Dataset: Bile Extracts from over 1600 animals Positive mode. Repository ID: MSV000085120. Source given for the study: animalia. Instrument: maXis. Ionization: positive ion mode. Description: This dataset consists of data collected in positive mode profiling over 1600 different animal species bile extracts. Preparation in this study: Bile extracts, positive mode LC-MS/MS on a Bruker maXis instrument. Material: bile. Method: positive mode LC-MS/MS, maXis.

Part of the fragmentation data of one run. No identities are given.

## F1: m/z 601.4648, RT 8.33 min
<peaks>
> 159.117,"3"
> 190.927,"2"
> 200.946,"4"
> 213.167,"3"
> 216.931,"2"
> 243.211,"3"
> 253.189,"3"
> 254.210,"2"
> 271.213,"2"
> 301.137,"2"
> 320.188,"2"
> 351.294,"2"
> 443.313,"2"
> 464.323,"2"
> 487.225,"2"
> 497.242,"2"
> 599.345,"4"
> 599.446,"3"
> 599.486,"2"
> 601.460,"100"
</peaks>

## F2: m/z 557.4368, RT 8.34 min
<peaks>
> 142.930,"5"
> 162.135,"2"
> 197.159,"2"
> 226.950,"2"
> 443.283,"2"
> 499.260,"2"
> 520.596,"3"
> 555.374,"2"
> 557.434,"100"
</peaks>

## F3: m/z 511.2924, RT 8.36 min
<peaks>
> 114.071,"4"
> 136.066,"6"
> 256.205,"5"
> 256.232,"4"
> 270.319,"12"
> 283.270,"5"
> 285.126,"5"
> 471.359,"11"
> 508.580,"41"
> 509.541,"15"
> 509.587,"13"
> 511.288,"100"
</peaks>

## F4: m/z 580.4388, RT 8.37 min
<peaks>
> 108.084,"5"
> 111.116,"6"
> 147.115,"5"
> 152.075,"11"
> 180.102,"100"
> 181.106,"13"
> 201.167,"9"
> 213.166,"5"
> 215.179,"6"
> 229.206,"5"
> 241.193,"8"
> 253.194,"7"
> 254.203,"9"
> 255.209,"22"
> 256.214,"9"
> 257.214,"5"
> 340.337,"4"
> 365.316,"12"
> 366.322,"10"
> 383.335,"4"
</peaks>

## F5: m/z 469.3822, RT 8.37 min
<peaks>
> 119.088,"2"
> 148.101,"2"
> 197.102,"2"
> 401.184,"2"
> 427.285,"4"
> 429.277,"2"
> 429.315,"4"
> 431.320,"3"
> 466.306,"2"
> 466.513,"2"
> 467.280,"2"
> 467.341,"4"
> 469.382,"100"
</peaks>

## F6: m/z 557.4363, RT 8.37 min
<peaks>
> 142.946,"8"
> 158.966,"5"
> 161.132,"5"
> 184.074,"8"
> 189.005,"5"
> 198.105,"5"
> 199.109,"6"
> 223.084,"6"
> 226.217,"9"
> 312.020,"6"
> 313.221,"5"
> 415.252,"5"
> 520.559,"7"
> 557.441,"100"
</peaks>

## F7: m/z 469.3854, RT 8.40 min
<peaks>
> 184.894,"16"
> 200.955,"7"
> 427.280,"10"
> 427.309,"15"
> 429.318,"24"
> 447.316,"7"
> 454.377,"5"
> 467.234,"8"
> 469.386,"100"
</peaks>

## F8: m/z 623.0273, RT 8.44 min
<peaks>
> 265.941,"5"
> 269.942,"6"
> 287.947,"11"
> 289.946,"10"
> 329.952,"6"
> 331.954,"13"
> 333.948,"10"
> 349.960,"6"
> 351.938,"7"
> 351.967,"5"
> 352.943,"8"
> 353.963,"10"
> 393.966,"30"
> 411.975,"5"
> 413.939,"5"
> 413.978,"15"
> 415.971,"14"
> 416.957,"5"
> 416.987,"5"
> 455.934,"6"
> 455.993,"24"
> 457.985,"8"
> 475.996,"22"
> 477.989,"51"
> 540.007,"100"
> 541.006,"13"
> 558.017,"28"
> 623.031,"83"
</peaks>

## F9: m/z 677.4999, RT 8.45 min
<peaks>
> 107.092,"2"
> 184.073,"38"
> 193.204,"2"
> 200.944,"6"
> 224.877,"2"
> 226.950,"3"
> 261.165,"2"
> 291.012,"2"
> 292.871,"2"
> 331.166,"2"
> 336.913,"3"
> 337.119,"3"
> 338.337,"3"
> 343.218,"2"
> 374.187,"3"
> 441.291,"3"
> 477.266,"2"
> 519.365,"2"
> 533.369,"3"
> 539.313,"2"
> 675.376,"2"
> 675.413,"3"
> 675.531,"2"
> 677.499,"100"
</peaks>

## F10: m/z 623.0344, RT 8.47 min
<peaks>
> 125.994,"6"
> 269.936,"10"
> 274.935,"6"
> 289.943,"8"
> 290.921,"5"
> 291.936,"6"
> 309.944,"5"
> 331.957,"13"
> 333.949,"7"
> 349.959,"7"
> 351.962,"10"
> 353.958,"10"
> 373.954,"7"
> 393.972,"29"
> 395.963,"7"
> 411.982,"6"
> 413.975,"14"
> 415.972,"15"
> 455.986,"28"
> 457.970,"6"
> 475.994,"32"
> 477.989,"52"
> 478.990,"8"
> 540.003,"100"
> 541.019,"11"
> 558.017,"37"
> 559.022,"5"
> 623.030,"96"
</peaks>

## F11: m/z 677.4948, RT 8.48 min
<peaks>
> 152.085,"2"
> 184.071,"21"
> 199.078,"2"
> 199.098,"4"
> 200.955,"5"
> 216.936,"2"
> 222.122,"2"
> 232.083,"2"
> 245.147,"2"
> 261.099,"2"
> 276.088,"2"
> 335.221,"2"
> 352.151,"2"
> 443.310,"4"
> 443.345,"2"
> 444.322,"2"
> 446.305,"2"
> 513.308,"2"
> 674.491,"3"
> 674.530,"4"
> 675.417,"3"
> 675.503,"2"
> 677.497,"100"
</peaks>

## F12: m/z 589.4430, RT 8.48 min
<peaks>
> 111.047,"3"
> 137.140,"3"
> 156.081,"3"
> 158.957,"2"
> 171.068,"3"
> 173.068,"3"
> 184.071,"3"
> 188.148,"2"
> 214.167,"2"
> 218.083,"3"
> 223.127,"3"
> 250.172,"4"
> 252.179,"3"
> 253.138,"3"
> 303.217,"2"
> 309.333,"3"
> 337.235,"2"
> 368.199,"2"
> 424.108,"2"
> 463.260,"2"
> 586.313,"2"
> 586.449,"3"
> 587.305,"4"
> 587.362,"4"
> 587.432,"3"
> 587.556,"4"
> 589.444,"100"
</peaks>

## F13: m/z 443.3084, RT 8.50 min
<peaks>
> 243.133,"11"
> 245.149,"100"
> 246.150,"9"
> 441.302,"6"
> 443.308,"23"
</peaks>

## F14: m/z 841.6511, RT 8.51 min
<peaks>
> 184.074,"25"
> 245.147,"18"
> 443.310,"100"
> 444.311,"34"
> 445.313,"5"
</peaks>

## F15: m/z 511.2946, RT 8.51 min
<peaks>
> 245.147,"53"
> 246.153,"8"
> 256.261,"5"
> 284.320,"5"
> 443.310,"45"
> 444.310,"10"
> 508.483,"6"
> 508.577,"100"
> 509.583,"49"
> 511.289,"4"
</peaks>

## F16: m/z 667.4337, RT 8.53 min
<peaks>
> 109.107,"4"
> 135.121,"4"
> 158.945,"4"
> 167.058,"7"
> 172.080,"4"
> 200.958,"10"
> 226.952,"7"
> 232.084,"5"
> 239.103,"5"
> 240.100,"6"
> 243.112,"5"
> 245.113,"7"
> 255.201,"4"
> 283.256,"6"
> 301.064,"5"
> 303.006,"4"
> 311.297,"12"
> 342.986,"5"
> 359.021,"11"
> 360.029,"8"
> 361.026,"7"
> 416.300,"4"
> 443.313,"9"
> 468.236,"5"
> 506.349,"4"
> 665.425,"7"
> 667.432,"100"
</peaks>

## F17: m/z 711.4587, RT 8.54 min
<peaks>
> 200.951,"4"
> 443.308,"14"
> 528.470,"8"
> 708.169,"57"
> 708.476,"7"
> 709.170,"100"
> 709.486,"8"
> 711.455,"36"
</peaks>

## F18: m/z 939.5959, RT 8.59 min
<peaks>
> 105.120,"1"
> 184.074,"2"
> 219.172,"1"
> 226.928,"1"
> 226.955,"1"
> 305.984,"2"
> 314.216,"1"
> 430.925,"1"
> 441.304,"1"
> 443.298,"1"
> 485.343,"1"
> 505.388,"1"
> 508.567,"1"
> 509.350,"1"
> 524.597,"1"
> 537.270,"1"
> 555.425,"1"
> 601.906,"1"
> 617.950,"1"
> 639.415,"1"
> 661.344,"1"
> 661.416,"2"
> 789.382,"1"
> 881.659,"1"
> 935.167,"1"
> 936.581,"1"
> 937.571,"2"
> 939.596,"100"
</peaks>

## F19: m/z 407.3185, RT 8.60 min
<peaks>
> 109.105,"7"
> 121.106,"6"
> 125.007,"5"
> 129.057,"5"
> 135.002,"5"
> 139.017,"6"
> 139.085,"5"
> 143.057,"6"
> 163.064,"6"
> 177.168,"6"
> 184.075,"100"
> 191.182,"5"
> 192.068,"6"
> 233.219,"5"
> 264.264,"48"
> 265.244,"7"
> 265.276,"13"
> 266.291,"5"
> 369.373,"5"
> 405.318,"5"
> 407.319,"15"
</peaks>

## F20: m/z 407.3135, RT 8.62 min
<peaks>
> 98.992,"6"
> 110.093,"6"
> 121.105,"7"
> 124.986,"5"
> 135.004,"14"
> 135.111,"11"
> 143.008,"6"
> 184.076,"100"
> 185.058,"5"
> 185.078,"6"
> 189.125,"5"
> 205.090,"5"
> 205.194,"6"
> 264.216,"11"
> 264.269,"33"
> 265.273,"14"
> 266.282,"6"
> 405.136,"9"
> 405.173,"11"
> 405.294,"9"
> 407.319,"11"
</peaks>

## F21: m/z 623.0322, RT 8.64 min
<peaks>
> 125.993,"4"
> 269.939,"5"
> 287.941,"7"
> 289.946,"4"
> 290.926,"8"
> 311.944,"4"
> 329.955,"4"
> 331.951,"9"
> 351.936,"4"
> 371.977,"5"
> 391.972,"7"
> 393.969,"17"
> 413.971,"10"
> 415.968,"16"
> 416.961,"5"
> 455.988,"18"
> 457.966,"7"
> 475.997,"26"
> 477.986,"30"
> 478.986,"8"
> 494.000,"4"
> 495.994,"4"
> 540.007,"100"
> 541.001,"13"
> 558.020,"27"
> 559.016,"6"
> 621.431,"10"
> 623.032,"91"
</peaks>

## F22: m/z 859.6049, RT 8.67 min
<peaks>
> 107.075,"4"
> 125.000,"6"
> 158.970,"6"
> 184.073,"100"
> 208.000,"12"
> 226.950,"5"
> 362.926,"4"
> 385.122,"4"
> 417.291,"4"
> 439.345,"5"
> 441.187,"4"
> 441.286,"88"
> 442.301,"28"
> 443.270,"5"
> 443.317,"10"
> 444.306,"5"
> 444.794,"4"
> 445.311,"4"
> 471.232,"4"
> 528.296,"4"
> 857.181,"10"
> 857.544,"13"
</peaks>

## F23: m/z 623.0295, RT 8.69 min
<peaks>
> 125.993,"6"
> 216.927,"5"
> 248.977,"5"
> 274.941,"5"
> 287.949,"6"
> 289.939,"10"
> 290.936,"5"
> 291.933,"6"
> 331.948,"10"
> 333.950,"6"
> 350.945,"5"
> 351.949,"7"
> 391.980,"5"
> 393.975,"29"
> 413.971,"15"
> 415.976,"12"
> 455.991,"22"
> 475.995,"22"
> 477.986,"47"
> 478.985,"5"
> 539.892,"6"
> 540.005,"100"
> 541.013,"13"
> 558.012,"28"
> 559.024,"5"
> 621.402,"6"
> 621.436,"8"
> 623.027,"80"
</peaks>

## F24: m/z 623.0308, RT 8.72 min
<peaks>
> 287.949,"10"
> 289.942,"8"
> 291.938,"7"
> 329.963,"7"
> 331.944,"11"
> 333.945,"8"
> 351.960,"14"
> 353.959,"10"
> 354.944,"5"
> 373.965,"10"
> 393.972,"33"
> 394.979,"6"
> 395.958,"9"
> 413.972,"17"
> 415.974,"12"
> 455.981,"27"
> 456.996,"6"
> 457.984,"6"
> 475.992,"29"
> 477.984,"34"
> 478.994,"6"
> 539.914,"10"
> 540.006,"100"
> 541.017,"14"
> 558.016,"30"
> 559.017,"6"
> 621.432,"12"
> 623.036,"69"
</peaks>

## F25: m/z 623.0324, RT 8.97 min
<peaks>
> 216.926,"9"
> 226.951,"11"
> 245.934,"7"
> 246.920,"6"
> 290.927,"8"
> 329.959,"8"
> 331.955,"10"
> 351.952,"12"
> 373.956,"10"
> 391.978,"7"
> 393.966,"26"
> 395.967,"11"
> 411.986,"8"
> 413.976,"15"
> 415.981,"23"
> 455.970,"15"
> 457.979,"8"
> 475.992,"26"
> 477.993,"41"
> 478.985,"7"
> 539.905,"8"
> 540.006,"100"
> 540.996,"14"
> 558.020,"35"
> 559.016,"7"
> 621.411,"7"
> 621.440,"10"
> 623.030,"77"
</peaks>

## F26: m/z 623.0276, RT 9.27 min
<peaks>
> 216.922,"25"
> 226.952,"18"
> 274.928,"8"
> 287.945,"8"
> 289.946,"12"
> 290.932,"8"
> 331.951,"15"
> 351.965,"8"
> 393.966,"15"
> 395.976,"8"
> 413.971,"19"
> 415.983,"7"
> 416.948,"7"
> 455.973,"20"
> 457.980,"8"
> 475.908,"7"
> 475.990,"24"
> 477.990,"47"
> 494.006,"11"
> 540.003,"100"
> 541.011,"19"
> 555.304,"14"
> 556.289,"9"
> 558.008,"32"
> 620.422,"10"
> 620.494,"7"
> 621.490,"15"
> 623.024,"91"
</peaks>

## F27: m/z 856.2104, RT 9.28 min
<peaks>
> 184.072,"8"
> 200.952,"3"
> 216.920,"4"
> 218.895,"3"
> 223.071,"3"
> 226.949,"11"
> 299.063,"4"
> 301.020,"3"
> 304.019,"3"
> 352.902,"3"
> 355.082,"5"
> 357.045,"3"
> 359.012,"3"
> 362.925,"4"
> 369.240,"3"
> 372.088,"3"
> 484.927,"2"
> 526.297,"3"
> 547.406,"4"
> 555.325,"4"
> 608.895,"3"
> 670.533,"3"
> 694.893,"3"
> 699.577,"3"
> 719.557,"4"
> 799.536,"3"
> 853.578,"3"
> 856.205,"100"
</peaks>

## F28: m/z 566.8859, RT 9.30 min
<peaks>
> 121.104,"6"
> 158.933,"5"
> 158.966,"35"
> 175.039,"4"
> 218.921,"5"
> 221.188,"5"
> 226.952,"100"
> 275.933,"5"
> 292.296,"5"
> 312.302,"6"
> 362.926,"5"
> 371.143,"5"
> 373.238,"9"
> 497.386,"5"
> 499.373,"6"
> 500.364,"6"
> 523.391,"6"
> 524.400,"6"
> 525.371,"6"
> 564.380,"9"
> 564.613,"10"
> 565.294,"7"
> 565.384,"9"
</peaks>

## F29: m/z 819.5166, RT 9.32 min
<peaks>
> 158.965,"7"
> 184.072,"8"
> 216.914,"7"
> 226.954,"6"
> 598.358,"6"
> 707.368,"11"
> 708.404,"10"
> 762.297,"6"
> 762.447,"100"
> 763.446,"62"
> 764.443,"15"
> 765.457,"5"
> 819.521,"23"
</peaks>

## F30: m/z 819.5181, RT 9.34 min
<peaks>
> 184.074,"5"
> 598.361,"9"
> 707.381,"8"
> 762.445,"100"
> 763.447,"51"
> 764.396,"5"
> 764.450,"11"
> 819.518,"17"
</peaks>
